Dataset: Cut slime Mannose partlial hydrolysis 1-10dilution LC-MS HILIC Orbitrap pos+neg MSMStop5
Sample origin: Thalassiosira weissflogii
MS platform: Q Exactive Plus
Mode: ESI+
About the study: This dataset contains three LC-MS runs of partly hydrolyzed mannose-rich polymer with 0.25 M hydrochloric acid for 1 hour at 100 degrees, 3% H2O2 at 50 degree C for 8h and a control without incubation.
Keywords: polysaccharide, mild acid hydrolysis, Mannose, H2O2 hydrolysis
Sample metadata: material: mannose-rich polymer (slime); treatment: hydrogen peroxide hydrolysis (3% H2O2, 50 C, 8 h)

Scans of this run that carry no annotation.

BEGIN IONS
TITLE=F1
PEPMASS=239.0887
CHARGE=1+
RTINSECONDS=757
59.0500 14
87.0445 2
89.0602 9
90.9770 10
104.9925 3
131.1182 2
191.8788 4
214.8958 4
222.9076 56
239.0885 100
END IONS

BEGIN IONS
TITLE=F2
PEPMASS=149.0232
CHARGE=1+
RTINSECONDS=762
64.9279 6
105.9541 3
121.0287 12
121.0648 1
123.9646 47
124.9680 4
146.9802 2
149.0234 100
END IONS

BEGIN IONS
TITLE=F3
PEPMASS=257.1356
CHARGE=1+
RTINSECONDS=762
71.0862 2
98.9849 2
122.9247 2
123.0556 1
144.1745 1
149.9236 1
171.0637 2
255.1194 3
255.2511 2
257.1358 100
END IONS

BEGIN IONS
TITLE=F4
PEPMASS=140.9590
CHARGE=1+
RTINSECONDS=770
74.0970 4
81.0452 3
113.9641 3
116.9720 18
118.9679 6
121.0398 21
124.0873 5
139.0501 5
139.0754 3
140.9590 100
END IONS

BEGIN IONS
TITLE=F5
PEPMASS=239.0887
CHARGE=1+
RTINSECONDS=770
59.0499 12
89.0602 13
90.9770 13
104.9927 5
131.1180 4
191.8794 10
214.8961 5
222.9078 69
237.1493 2
239.0886 100
END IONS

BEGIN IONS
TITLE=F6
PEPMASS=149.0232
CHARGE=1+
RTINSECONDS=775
64.9280 6
105.9540 5
121.0287 11
123.9646 62
124.9681 6
146.9805 2
149.0234 100
END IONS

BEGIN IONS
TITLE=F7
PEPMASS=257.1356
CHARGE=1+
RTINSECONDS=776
57.0706 2
71.0862 2
122.9249 2
123.0554 2
144.1748 2
171.0629 2
238.8821 2
255.1207 2
255.2507 2
257.1359 100
END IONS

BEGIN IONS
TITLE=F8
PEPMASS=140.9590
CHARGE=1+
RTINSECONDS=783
72.0815 3
74.0972 13
81.0454 4
113.9640 4
116.9723 16
118.9678 5
121.0399 21
124.0873 10
139.0502 9
140.9591 100
END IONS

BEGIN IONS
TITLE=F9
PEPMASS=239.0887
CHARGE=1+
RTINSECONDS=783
59.0498 11
62.9825 3
89.0602 11
90.9774 18
104.9927 3
131.1177 3
191.8792 4
214.8948 4
222.9078 62
239.0887 100
END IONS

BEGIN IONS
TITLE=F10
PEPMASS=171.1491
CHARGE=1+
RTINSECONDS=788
72.0451 17
83.0860 4
89.0715 45
90.0746 1
107.0861 1
109.1012 3
111.0442 1
153.0911 3
171.1492 100
END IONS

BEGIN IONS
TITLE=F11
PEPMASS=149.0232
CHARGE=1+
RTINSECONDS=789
64.9280 6
93.0338 1
105.9541 4
121.0286 14
121.0650 1
123.9646 55
124.9684 6
146.9798 3
149.0233 100
END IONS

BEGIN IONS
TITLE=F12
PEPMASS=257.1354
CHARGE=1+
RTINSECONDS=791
57.0706 2
71.0860 1
98.9845 1
144.1748 2
171.0629 2
223.1706 1
238.8821 2
255.1205 3
255.2502 7
257.1359 100
END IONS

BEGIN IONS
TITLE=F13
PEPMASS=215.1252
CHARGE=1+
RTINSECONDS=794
80.9484 17
90.9771 6
95.0496 2
141.0004 9
155.0704 2
157.0260 1
158.0270 5
173.0811 2
213.1100 4
215.1253 100
END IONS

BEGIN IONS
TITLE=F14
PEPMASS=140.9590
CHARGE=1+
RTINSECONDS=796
74.0971 8
81.0453 4
95.0862 3
113.9638 3
116.9723 19
118.9676 9
121.0398 12
124.0871 4
139.0503 10
140.9591 100
END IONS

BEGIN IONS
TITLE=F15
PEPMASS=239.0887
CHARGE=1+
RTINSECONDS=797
57.0707 3
59.0500 14
89.0603 11
90.9773 10
103.0760 2
104.9926 5
191.8790 4
214.8950 5
222.9076 65
239.0885 100
END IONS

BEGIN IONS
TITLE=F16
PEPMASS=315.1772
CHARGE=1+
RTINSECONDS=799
81.9569 1
89.0602 1
255.1567 1
282.9101 1
301.9482 1
313.1617 2
313.2021 1
313.2332 6
313.3330 1
315.1774 100
END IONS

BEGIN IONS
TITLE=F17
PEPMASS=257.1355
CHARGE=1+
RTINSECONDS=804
57.0708 2
71.0863 2
98.9844 2
123.0553 2
144.1746 3
171.0624 5
238.8820 5
255.1205 2
255.2519 3
257.1358 100
END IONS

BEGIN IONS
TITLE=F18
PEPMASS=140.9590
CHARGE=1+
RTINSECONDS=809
74.0970 9
81.0453 2
95.0860 3
98.9620 2
116.9725 15
118.9677 8
121.0399 14
124.0871 5
139.0505 4
140.9591 100
END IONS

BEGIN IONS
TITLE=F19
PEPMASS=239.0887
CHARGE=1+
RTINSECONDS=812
59.0498 7
89.0600 8
90.9772 8
95.0857 3
103.0756 4
191.8788 9
214.8954 8
222.9077 71
222.9284 4
239.0888 100
END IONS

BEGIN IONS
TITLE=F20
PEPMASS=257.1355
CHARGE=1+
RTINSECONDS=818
57.0706 2
95.0859 1
98.9844 3
122.9246 1
144.1748 5
171.0623 1
238.8810 3
255.1202 2
255.2516 5
257.1358 100
END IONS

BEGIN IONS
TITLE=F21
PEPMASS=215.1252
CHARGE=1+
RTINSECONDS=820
80.9484 15
90.9772 5
95.0497 1
141.0004 8
155.0702 2
157.0258 1
158.0272 6
173.0814 3
213.1100 3
215.1254 100
END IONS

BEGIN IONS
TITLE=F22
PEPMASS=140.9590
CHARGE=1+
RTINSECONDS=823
95.0608 2
116.9723 17
118.9676 4
121.0400 12
124.0870 4
139.0499 4
139.0749 2
140.9591 100
END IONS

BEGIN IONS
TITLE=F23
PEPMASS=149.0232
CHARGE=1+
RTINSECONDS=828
64.9280 7
105.9541 3
121.0287 12
123.9646 51
124.9681 6
146.9804 1
149.0234 100
END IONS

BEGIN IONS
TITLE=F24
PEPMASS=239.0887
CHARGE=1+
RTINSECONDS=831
59.0500 13
89.0602 11
90.9772 15
95.0859 4
104.9926 4
109.1014 2
191.8791 8
214.8950 8
222.9078 82
239.0887 100
END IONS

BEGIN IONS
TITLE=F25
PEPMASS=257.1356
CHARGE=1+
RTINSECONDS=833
57.0707 2
71.0860 2
98.9843 1
122.9250 1
123.0566 1
144.1749 3
238.8825 2
255.1196 2
255.2513 2
257.1358 100
END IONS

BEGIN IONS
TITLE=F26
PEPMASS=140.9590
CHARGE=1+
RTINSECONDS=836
74.0970 8
113.9110 2
113.9642 2
116.9720 15
118.9676 5
121.0400 13
123.0546 2
124.0876 7
139.0505 9
140.9591 100
END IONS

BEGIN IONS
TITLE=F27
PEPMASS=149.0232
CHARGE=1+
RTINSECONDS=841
64.9281 7
105.9541 5
121.0285 10
123.9646 53
124.9682 6
132.1021 1
149.0234 100
END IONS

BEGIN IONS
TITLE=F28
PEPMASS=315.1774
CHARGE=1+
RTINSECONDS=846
103.0392 1
178.9147 1
253.9904 1
281.9110 1
282.9068 1
313.1624 3
313.2011 1
313.2352 6
313.2656 1
315.1773 100
END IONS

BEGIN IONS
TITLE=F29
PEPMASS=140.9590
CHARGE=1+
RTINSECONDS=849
74.0969 3
81.0452 4
95.0614 2
97.9799 2
116.9723 15
118.9674 8
121.0399 15
124.0867 4
139.0504 5
140.9590 100
END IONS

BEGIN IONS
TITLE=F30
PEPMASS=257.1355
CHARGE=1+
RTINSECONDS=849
71.0867 1
98.9846 2
123.0554 2
144.1749 2
197.1146 1
238.8821 3
240.2330 1
255.1204 2
255.2517 2
257.1359 100
END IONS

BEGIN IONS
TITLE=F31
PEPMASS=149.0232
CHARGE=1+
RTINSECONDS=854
64.9280 5
105.9540 4
121.0287 12
123.9646 52
124.9684 5
132.1019 1
146.9804 3
149.0234 100
END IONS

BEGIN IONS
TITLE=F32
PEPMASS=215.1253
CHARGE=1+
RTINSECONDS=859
57.0707 2
80.9484 14
90.9771 5
95.0498 2
141.0005 11
155.0703 2
158.0271 7
173.0810 2
213.1095 3
215.1254 100
END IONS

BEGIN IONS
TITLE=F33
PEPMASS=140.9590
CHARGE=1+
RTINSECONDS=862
74.0970 3
81.0454 3
113.9641 2
116.9724 17
118.9674 9
121.0398 13
123.0554 2
124.0873 4
139.0500 7
140.9590 100
END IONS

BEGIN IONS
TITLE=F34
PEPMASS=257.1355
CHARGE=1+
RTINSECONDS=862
57.0707 2
67.8998 1
98.9850 4
109.1021 1
123.0558 1
144.1747 5
171.0637 1
238.8814 2
255.2507 3
257.1358 100
END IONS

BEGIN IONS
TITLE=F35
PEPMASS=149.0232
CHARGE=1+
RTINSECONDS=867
64.9280 5
65.0389 1
105.9541 4
121.0285 12
121.0649 1
123.9646 56
124.9681 5
146.9803 1
149.0234 100
END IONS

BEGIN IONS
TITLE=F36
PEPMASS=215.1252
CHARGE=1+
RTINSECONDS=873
57.0708 2
80.9485 15
90.9772 5
95.0498 2
141.0005 11
155.0705 2
158.0270 7
173.0806 2
213.1098 3
215.1254 100
END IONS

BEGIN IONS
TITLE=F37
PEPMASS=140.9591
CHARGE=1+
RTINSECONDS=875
72.0817 2
74.0970 6
113.9635 2
116.9723 15
118.9679 7
121.0399 11
124.0874 8
139.0501 3
139.0752 2
140.9591 100
END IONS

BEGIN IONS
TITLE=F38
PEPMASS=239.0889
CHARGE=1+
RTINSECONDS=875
59.0500 16
89.0603 12
90.9772 13
95.0863 3
104.9929 4
161.1324 3
191.8794 5
214.8952 5
222.9077 89
239.0889 100
END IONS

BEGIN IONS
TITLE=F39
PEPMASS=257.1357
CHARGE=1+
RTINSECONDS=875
57.0707 1
71.0860 2
98.9847 2
122.9245 2
123.0556 2
144.1750 2
238.8805 2
255.1197 2
255.2520 5
257.1360 100
END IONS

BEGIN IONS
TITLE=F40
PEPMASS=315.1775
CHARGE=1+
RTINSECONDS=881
103.9322 1
146.8128 1
178.9144 1
263.1907 1
271.9315 1
281.9100 1
313.2350 6
315.1775 100
END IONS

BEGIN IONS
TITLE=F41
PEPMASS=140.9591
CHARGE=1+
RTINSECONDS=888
57.9356 3
74.0970 8
77.0837 2
116.9722 15
118.9676 10
121.0398 11
124.0874 9
139.0504 3
140.9591 100
END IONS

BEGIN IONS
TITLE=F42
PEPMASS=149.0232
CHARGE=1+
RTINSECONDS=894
64.9281 8
105.9539 3
121.0286 13
123.9646 53
124.9683 5
146.9803 1
149.0234 100
END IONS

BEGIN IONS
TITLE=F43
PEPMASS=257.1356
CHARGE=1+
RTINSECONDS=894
57.0706 2
98.9842 1
122.9246 4
144.1738 2
171.0622 1
238.8817 2
255.1209 2
255.1927 1
255.2515 3
257.1360 100
END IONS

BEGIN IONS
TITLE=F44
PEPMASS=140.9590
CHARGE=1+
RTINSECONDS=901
74.0973 3
81.0456 2
95.0611 2
116.9726 18
118.9674 11
121.0400 11
124.0876 7
129.0657 2
139.0504 11
140.9591 100
END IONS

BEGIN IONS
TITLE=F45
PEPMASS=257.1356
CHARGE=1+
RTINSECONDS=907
57.0706 1
98.9846 2
123.0553 2
144.1747 2
213.1254 1
223.1317 2
238.8827 3
255.1194 2
255.2512 2
257.1358 100
END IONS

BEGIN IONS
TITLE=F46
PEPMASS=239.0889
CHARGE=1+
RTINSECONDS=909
59.0499 12
89.0601 12
90.9774 15
95.0864 5
133.0862 3
191.8794 8
214.8950 12
222.9078 93
222.9285 4
239.0889 100
END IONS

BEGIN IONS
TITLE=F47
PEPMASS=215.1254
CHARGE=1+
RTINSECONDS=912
57.0707 1
80.9484 14
90.9771 4
111.0444 1
141.0006 9
155.0702 2
158.0272 6
173.0811 2
213.1102 3
215.1255 100
END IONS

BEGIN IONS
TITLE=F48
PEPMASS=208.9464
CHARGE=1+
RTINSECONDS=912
57.0705 3
67.8810 2
89.0602 21
140.9591 100
141.9587 4
149.0593 3
162.9411 9
207.0988 11
207.1382 3
207.1745 3
END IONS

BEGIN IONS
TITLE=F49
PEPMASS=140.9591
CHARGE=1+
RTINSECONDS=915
67.0561 9
74.0972 4
81.0451 3
116.9722 22
118.9676 12
121.0396 14
122.0433 3
124.0871 9
139.0498 3
140.9591 100
END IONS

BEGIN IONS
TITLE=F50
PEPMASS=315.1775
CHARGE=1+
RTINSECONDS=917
124.9704 1
178.9145 1
214.1449 1
217.1653 1
241.8736 1
256.8929 1
281.9102 1
313.2350 5
313.3293 1
315.1775 100
END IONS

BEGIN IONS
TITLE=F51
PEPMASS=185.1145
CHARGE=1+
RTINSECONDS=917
57.0708 9
107.0861 9
109.1018 9
114.9567 38
117.9802 27
121.1018 23
132.9670 22
162.9924 11
167.1071 28
185.1151 100
END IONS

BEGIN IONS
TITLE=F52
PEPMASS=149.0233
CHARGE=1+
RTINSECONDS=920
64.9280 6
65.0392 1
105.9540 3
121.0288 12
123.9646 53
124.9684 6
149.0234 100
END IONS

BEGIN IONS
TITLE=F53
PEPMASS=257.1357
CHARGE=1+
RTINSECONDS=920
57.0706 2
71.0862 2
98.9846 2
144.1748 2
175.0372 2
238.8817 5
240.2319 2
243.2285 1
243.8112 2
257.1359 100
END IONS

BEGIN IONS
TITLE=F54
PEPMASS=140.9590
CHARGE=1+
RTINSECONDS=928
67.0549 8
72.0814 3
74.0971 3
81.0454 2
116.9720 18
118.9675 9
121.0402 17
124.0869 7
139.0497 4
140.9591 100
END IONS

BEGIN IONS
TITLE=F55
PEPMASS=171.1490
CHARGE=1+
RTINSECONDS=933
69.0704 1
72.0451 16
83.0860 3
89.0715 45
109.1014 1
125.0962 2
153.0910 3
171.1492 100
END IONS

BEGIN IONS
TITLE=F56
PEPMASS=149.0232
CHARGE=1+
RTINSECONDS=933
64.9279 4
65.0393 1
105.9540 4
121.0287 14
123.9646 53
124.9685 5
146.9806 1
149.0234 100
END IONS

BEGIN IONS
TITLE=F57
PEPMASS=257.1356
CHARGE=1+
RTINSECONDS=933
57.0706 2
71.0863 2
72.0811 1
98.9847 2
144.1747 4
197.1147 1
238.8820 5
255.1206 4
255.2505 3
257.1358 100
END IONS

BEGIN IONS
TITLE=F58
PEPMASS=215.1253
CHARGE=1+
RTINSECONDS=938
57.0707 2
80.9484 11
90.9771 4
95.0497 2
141.0004 11
155.0701 2
158.0272 6
173.0811 2
213.1096 3
215.1254 100
END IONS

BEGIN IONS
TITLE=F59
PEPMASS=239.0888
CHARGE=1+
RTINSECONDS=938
59.0498 12
89.0602 12
90.9771 11
103.0757 4
131.1177 3
158.1554 2
191.8791 4
214.8958 9
222.9077 86
239.0888 100
END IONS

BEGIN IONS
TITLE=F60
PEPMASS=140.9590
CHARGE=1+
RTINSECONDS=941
66.9906 10
74.0971 3
113.9636 2
116.9723 19
118.9677 7
121.0396 13
124.0871 9
131.8505 2
139.0499 7
140.9591 100
END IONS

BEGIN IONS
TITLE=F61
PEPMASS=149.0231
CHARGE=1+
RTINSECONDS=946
64.9278 5
105.9541 3
121.0286 12
123.9645 65
124.9681 6
146.9799 2
149.0233 100
END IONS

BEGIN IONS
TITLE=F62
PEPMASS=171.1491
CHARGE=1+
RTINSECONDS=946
69.0704 1
72.0450 16
83.0861 5
89.0715 41
95.0860 1
107.0859 2
109.1017 2
111.0807 1
153.0902 2
171.1492 100
END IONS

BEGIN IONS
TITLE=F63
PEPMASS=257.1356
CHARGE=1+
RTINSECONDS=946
71.0861 2
98.9850 1
123.0556 2
144.1745 3
238.8824 3
255.1206 2
255.2503 5
257.1359 100
END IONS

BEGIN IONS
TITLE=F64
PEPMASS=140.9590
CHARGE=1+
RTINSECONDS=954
66.9907 9
74.0971 2
81.0453 3
113.9642 3
116.9723 17
118.9675 10
121.0397 12
124.0872 7
139.0504 4
140.9591 100
END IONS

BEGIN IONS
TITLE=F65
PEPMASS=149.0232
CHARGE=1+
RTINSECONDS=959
64.9279 5
105.9541 5
121.0288 13
123.9646 52
124.9684 5
149.0234 100
END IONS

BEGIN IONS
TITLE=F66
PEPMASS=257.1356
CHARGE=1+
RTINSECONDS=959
57.0707 2
71.0863 2
98.9846 1
144.1740 3
195.1380 1
238.8826 6
240.2314 2
255.1206 2
255.2515 3
257.1359 100
END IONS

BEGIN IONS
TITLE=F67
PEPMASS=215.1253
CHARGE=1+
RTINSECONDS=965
57.0707 2
80.9485 10
90.9773 3
95.0497 2
141.0005 11
155.0705 2
158.0272 8
173.0810 2
213.1100 3
215.1255 100
END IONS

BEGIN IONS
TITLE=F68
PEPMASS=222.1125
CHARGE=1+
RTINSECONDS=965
58.0659 32
59.0499 5
90.9772 31
119.0495 27
121.0648 4
165.0549 9
178.1226 46
202.9225 51
205.1591 8
222.1127 100
END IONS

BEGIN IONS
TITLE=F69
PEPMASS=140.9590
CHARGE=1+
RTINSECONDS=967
68.0506 3
74.0970 7
81.0450 2
113.9641 2
116.9723 24
118.9677 10
121.0402 12
124.0871 4
139.0506 7
140.9591 100
END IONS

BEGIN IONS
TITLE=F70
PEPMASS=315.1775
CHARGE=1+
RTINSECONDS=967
51.0047 1
95.0856 1
241.1920 1
255.1579 1
313.2354 6
315.1773 100
END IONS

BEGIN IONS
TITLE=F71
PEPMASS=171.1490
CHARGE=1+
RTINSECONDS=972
55.0549 1
72.0450 19
83.0861 4
89.0715 44
93.0704 1
109.1013 2
111.0811 1
153.0910 3
171.1492 100
END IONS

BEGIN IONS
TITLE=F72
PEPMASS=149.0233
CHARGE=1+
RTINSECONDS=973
64.9280 7
65.0391 1
105.9539 4
121.0288 12
121.0652 2
123.9646 62
124.9679 5
146.9801 3
149.0234 100
END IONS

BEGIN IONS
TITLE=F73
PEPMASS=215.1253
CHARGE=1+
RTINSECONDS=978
57.0707 2
80.9485 11
90.9771 4
111.0441 1
141.0005 8
155.0702 2
158.0273 5
173.0812 2
213.1097 3
215.1255 100
END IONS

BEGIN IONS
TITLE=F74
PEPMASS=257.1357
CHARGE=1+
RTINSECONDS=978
71.0861 1
91.0156 1
98.9846 2
111.1361 1
123.0560 2
144.1747 2
238.8818 3
255.1196 1
255.2509 6
257.1359 100
END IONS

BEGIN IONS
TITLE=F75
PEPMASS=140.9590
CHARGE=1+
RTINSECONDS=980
57.9356 2
74.0972 2
81.0453 4
113.9636 2
116.9722 22
118.9675 10
121.0400 13
124.0872 10
139.0498 6
140.9591 100
END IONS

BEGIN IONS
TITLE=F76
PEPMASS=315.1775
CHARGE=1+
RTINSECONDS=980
59.0495 1
89.0601 1
212.2018 1
255.1566 1
281.9110 1
292.9644 1
313.2352 6
313.3289 1
315.1775 100
END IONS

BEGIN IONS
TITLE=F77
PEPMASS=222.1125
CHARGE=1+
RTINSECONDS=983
58.0659 33
90.9772 29
119.0494 24
163.0385 4
165.0547 12
178.1227 44
179.1251 3
202.9222 54
220.1772 4
222.1125 100
END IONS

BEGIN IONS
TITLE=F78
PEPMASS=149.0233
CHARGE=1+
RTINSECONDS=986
64.9280 6
65.0390 1
67.0958 3
105.9541 4
121.0287 13
123.9646 49
124.9679 5
132.1015 1
146.9802 1
149.0233 100
END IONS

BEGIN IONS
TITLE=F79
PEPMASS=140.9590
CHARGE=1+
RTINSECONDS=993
60.0452 2
68.0501 3
74.0970 3
113.9640 2
116.9723 23
118.9675 8
121.0399 10
124.0872 10
139.0501 3
140.9590 100
END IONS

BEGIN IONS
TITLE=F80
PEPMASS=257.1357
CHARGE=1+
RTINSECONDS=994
57.0706 2
98.9846 1
123.0551 2
144.1744 2
168.8353 1
197.1143 1
238.8825 5
255.1208 2
255.1578 1
257.1360 100
END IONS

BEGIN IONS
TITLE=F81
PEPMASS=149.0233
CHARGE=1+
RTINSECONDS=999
64.9279 6
105.9541 4
121.0287 13
123.9647 55
124.9682 6
146.9806 1
149.0235 100
END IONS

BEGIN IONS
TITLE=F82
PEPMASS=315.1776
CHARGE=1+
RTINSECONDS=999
63.0133 1
89.0599 1
104.9489 1
178.9142 1
257.1013 1
301.3417 1
313.2038 1
313.2346 6
315.1776 100
END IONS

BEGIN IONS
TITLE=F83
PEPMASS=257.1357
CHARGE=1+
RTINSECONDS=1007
69.0706 2
98.9844 2
123.0554 2
144.1749 5
197.1158 1
222.2686 1
223.1691 1
238.8816 5
255.2514 3
257.1359 100
END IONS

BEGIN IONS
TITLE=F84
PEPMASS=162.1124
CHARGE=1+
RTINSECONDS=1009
57.0707 2
60.0814 7
72.0450 1
89.0603 2
103.0393 10
119.0856 5
121.0650 5
133.0649 28
135.0810 1
162.1125 100
END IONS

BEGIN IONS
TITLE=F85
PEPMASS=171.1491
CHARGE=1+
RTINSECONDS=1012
69.0705 1
72.0451 16
83.0862 5
89.0715 43
107.0856 1
109.1015 3
125.0965 1
153.0908 3
171.1494 100
END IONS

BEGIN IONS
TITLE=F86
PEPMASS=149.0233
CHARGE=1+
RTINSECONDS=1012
64.9280 7
91.0549 1
105.9543 3
121.0286 13
123.9646 55
124.9680 6
146.9801 1
149.0235 100
END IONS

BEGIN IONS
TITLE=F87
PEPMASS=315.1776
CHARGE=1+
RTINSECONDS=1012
62.9825 1
83.9052 1
264.9001 1
313.2350 5
315.1775 100
END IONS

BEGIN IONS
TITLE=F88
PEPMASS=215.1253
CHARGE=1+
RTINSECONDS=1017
57.0708 2
80.9485 11
90.9772 3
95.0498 1
141.0006 10
155.0702 2
158.0272 7
173.0811 2
213.1098 3
215.1255 100
END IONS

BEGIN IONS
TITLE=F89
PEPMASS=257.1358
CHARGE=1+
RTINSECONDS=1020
57.0707 2
98.9847 2
105.0311 1
122.9248 2
144.1752 2
146.1022 1
171.0634 1
238.8822 5
255.1206 2
257.1359 100
END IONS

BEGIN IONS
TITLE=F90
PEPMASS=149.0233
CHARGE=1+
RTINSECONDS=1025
64.9280 7
65.0391 1
105.9542 4
121.0288 12
123.9646 51
124.9680 4
146.9810 1
149.0235 100
END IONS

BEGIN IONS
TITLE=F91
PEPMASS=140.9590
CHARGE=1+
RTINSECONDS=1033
68.0494 3
74.0969 2
81.0454 3
113.9639 2
116.9723 20
118.9677 10
121.0401 12
124.0868 7
139.0507 3
140.9590 100
END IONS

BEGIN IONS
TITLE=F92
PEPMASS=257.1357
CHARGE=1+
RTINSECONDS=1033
72.0812 1
98.9846 1
122.9247 2
123.0556 1
144.1748 2
171.0631 2
238.8822 5
255.1207 2
255.2513 2
257.1359 100
END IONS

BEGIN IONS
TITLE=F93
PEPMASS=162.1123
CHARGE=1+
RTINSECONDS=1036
57.0707 2
60.0817 7
72.0450 2
89.0602 2
103.0395 9
105.0703 2
119.0855 5
121.0650 2
133.0648 21
162.1125 100
END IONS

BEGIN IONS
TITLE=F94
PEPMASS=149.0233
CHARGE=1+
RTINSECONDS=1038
64.9280 8
105.9540 2
121.0287 15
123.9646 65
124.9680 4
146.9806 2
149.0234 100
END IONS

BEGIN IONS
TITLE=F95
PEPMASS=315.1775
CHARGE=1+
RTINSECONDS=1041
103.0392 1
178.9152 1
212.1998 1
313.2344 4
315.1776 100
END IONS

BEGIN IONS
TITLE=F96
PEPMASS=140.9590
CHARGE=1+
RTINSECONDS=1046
68.0503 3
74.0971 2
81.0453 6
116.9723 17
118.9677 15
121.0401 12
123.0557 2
124.0874 8
139.0499 6
140.9591 100
END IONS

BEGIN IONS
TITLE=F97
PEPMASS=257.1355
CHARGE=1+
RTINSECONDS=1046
57.0707 1
98.9855 1
104.8484 1
144.1751 2
223.1318 1
238.8816 2
255.1185 2
255.2498 2
257.1359 100
END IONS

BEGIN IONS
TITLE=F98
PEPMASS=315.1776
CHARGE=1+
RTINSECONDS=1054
81.0546 1
89.0600 1
103.0396 1
121.9410 1
156.0946 1
215.0543 1
282.9059 1
313.2355 6
315.1776 100
END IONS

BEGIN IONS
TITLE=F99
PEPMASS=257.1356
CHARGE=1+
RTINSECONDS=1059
71.0861 2
82.0827 1
85.1019 1
98.9843 2
123.0553 1
144.1747 2
238.8816 2
255.1201 2
255.2513 5
257.1360 100
END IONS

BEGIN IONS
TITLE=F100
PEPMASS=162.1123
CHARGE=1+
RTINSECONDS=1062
57.0706 2
60.0816 7
89.0602 2
90.9771 2
92.9812 2
103.0395 9
119.0856 5
121.0651 5
133.0650 28
162.1125 100
END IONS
